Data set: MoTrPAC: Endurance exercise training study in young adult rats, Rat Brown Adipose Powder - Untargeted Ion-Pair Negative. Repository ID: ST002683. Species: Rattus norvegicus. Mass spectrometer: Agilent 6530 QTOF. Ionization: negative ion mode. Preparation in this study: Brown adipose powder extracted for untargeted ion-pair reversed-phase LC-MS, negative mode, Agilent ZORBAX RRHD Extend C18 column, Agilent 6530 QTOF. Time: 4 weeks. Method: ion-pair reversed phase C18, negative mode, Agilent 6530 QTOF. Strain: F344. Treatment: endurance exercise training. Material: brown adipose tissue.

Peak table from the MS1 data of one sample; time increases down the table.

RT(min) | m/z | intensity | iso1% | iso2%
0.20 | 428.934 | 2.5e3 | - | -
0.21 | 362.291 | 2.8e3 | - | -
0.23 | 534.920 | 3.9e3 | - | -
0.23 | 536.915 | 2.3e3 | - | -
0.26 | 1037.930 | 1.2e4 | 35 | -
0.26 | 1155.976 | 1.1e4 | - | -
0.26 | 1062.018 | 1.0e4 | - | -
0.26 | 119.036 | 5.2e3 | - | -
0.26 | 984.996 | 5.1e3 | - | -
0.26 | 1157.974 | 4.3e3 | - | -
0.31 | 155.071 | 2.6e3 | - | -
0.46 | 622.973 | 2.8e3 | - | -
0.46 | 494.935 | 2.6e3 | - | -
0.48 | 536.917 | 2.8e3 | - | -
0.48 | 622.967 | 2.5e3 | - | -
0.50 | 370.912 | 2.7e3 | - | -
0.55 | 638.970 | 2.6e3 | - | -
0.61 | 656.952 | 2.4e3 | - | -
0.63 | 640.951 | 2.7e3 | - | -
0.68 | 158.939 | 3.0e3 | - | -
0.70 | 545.011 | 2.4e3 | - | -
0.75 | 358.964 | 2.5e3 | - | -
0.80 | 368.917 | 3.0e3 | - | -
0.81 | 616.928 | 3.1e3 | - | -
0.83 | 370.916 | 2.4e3 | - | -
0.83 | 458.968 | 2.4e3 | - | -
0.88 | 116.929 | 9.8e3 | - | -
0.93 | 492.949 | 3.0e3 | - | -
1.01 | 966.964 | 6.3e3 | - | -
1.03 | 864.982 | 5.6e3 | - | -
1.04 | 1082.963 | 4.9e3 | - | -
1.04 | 684.994 | 4.5e3 | - | -
1.08 | 397.005 | 1.2e4 | - | -
1.08 | 354.962 | 9.8e3 | - | -
1.08 | 486.036 | 8.7e3 | - | -
1.08 | 880.957 | 7.9e3 | - | -
1.08 | 1132.942 | 6.2e3 | - | -
1.08 | 690.954 | 6.0e3 | - | -
1.08 | 1049.960 | 3.6e3 | - | -
1.09 | 994.923 | 1.0e4 | - | -
1.09 | 634.936 | 7.0e3 | - | -
1.09 | 748.034 | 6.6e3 | - | -
1.09 | 1105.948 | 6.5e3 | - | -
1.09 | 1065.950 | 5.8e3 | 77 | -
1.09 | 535.960 | 5.7e3 | - | -
1.09 | 1148.943 | 5.6e3 | - | -
1.09 | 1097.963 | 5.1e3 | - | -
1.09 | 437.973 | 5.0e3 | - | -
1.09 | 1142.959 | 4.8e3 | - | -
1.09 | 799.034 | 4.0e3 | - | -
1.09 | 647.919 | 3.9e3 | - | -
1.09 | 549.937 | 3.9e3 | - | -
1.09 | 505.090 | 3.8e3 | - | -
1.09 | 1197.455 | 3.4e3 | 140 | -
1.09 | 438.977 | 3.3e3 | - | -
1.09 | 999.969 | 3.3e3 | - | -
1.09 | 963.049 | 3.2e3 | - | -
1.11 | 715.951 | 1.1e4 | - | -
1.11 | 896.937 | 1.1e4 | - | -
1.11 | 1075.935 | 1.0e4 | - | -
1.11 | 1157.942 | 9.8e3 | - | -
1.11 | 1123.979 | 9.5e3 | - | -
1.11 | 1173.921 | 9.3e3 | 92 | -
1.11 | 1188.942 | 9.3e3 | - | -
1.11 | 746.898 | 9.2e3 | - | -
1.11 | 1106.936 | 8.4e3 | - | -
1.11 | 1024.871 | 7.7e3 | - | -
1.11 | 782.978 | 7.3e3 | - | -
1.11 | 1195.946 | 6.5e3 | - | -
1.11 | 830.906 | 6.2e3 | - | -
1.11 | 241.008 | 6.1e3 | - | -
1.11 | 1007.958 | 6.0e3 | - | -
1.11 | 909.033 | 5.8e3 | - | -
1.11 | 1016.953 | 5.6e3 | 56 | -
1.11 | 1081.917 | 5.6e3 | - | -
1.11 | 934.941 | 5.3e3 | - | -
1.11 | 1115.442 | 5.2e3 | - | -
1.11 | 1156.448 | 4.9e3 | - | -
1.11 | 729.045 | 4.6e3 | - | -
1.11 | 1007.013 | 4.1e3 | - | -
1.11 | 881.039 | 3.8e3 | - | -
1.11 | 1139.458 | 3.7e3 | - | -
1.11 | 1125.987 | 3.7e3 | - | -
1.11 | 1188.446 | 3.2e3 | 110 | -
1.11 | 1061.029 | 2.8e3 | - | -
1.11 | 1181.463 | 2.4e3 | - | -
1.13 | 811.051 | 8.1e3 | - | -
1.13 | 1189.010 | 7.4e3 | - | -
1.13 | 1073.037 | 7.0e3 | - | -
1.13 | 1157.044 | 3.9e3 | - | -
1.13 | 767.080 | 3.1e3 | - | -
1.21 | 1121.646 | 3.5e3 | - | -
1.21 | 268.104 | 3.4e3 | - | -
1.23 | 325.125 | 8.6e3 | - | -
1.23 | 304.071 | 4.8e3 | - | -
1.23 | 127.052 | 3.0e3 | - | -
1.24 | 750.197 | 8.1e3 | - | -
1.24 | 1000.226 | 7.3e3 | - | -
1.24 | 918.260 | 7.1e3 | - | -
1.24 | 1198.301 | 6.5e3 | - | -
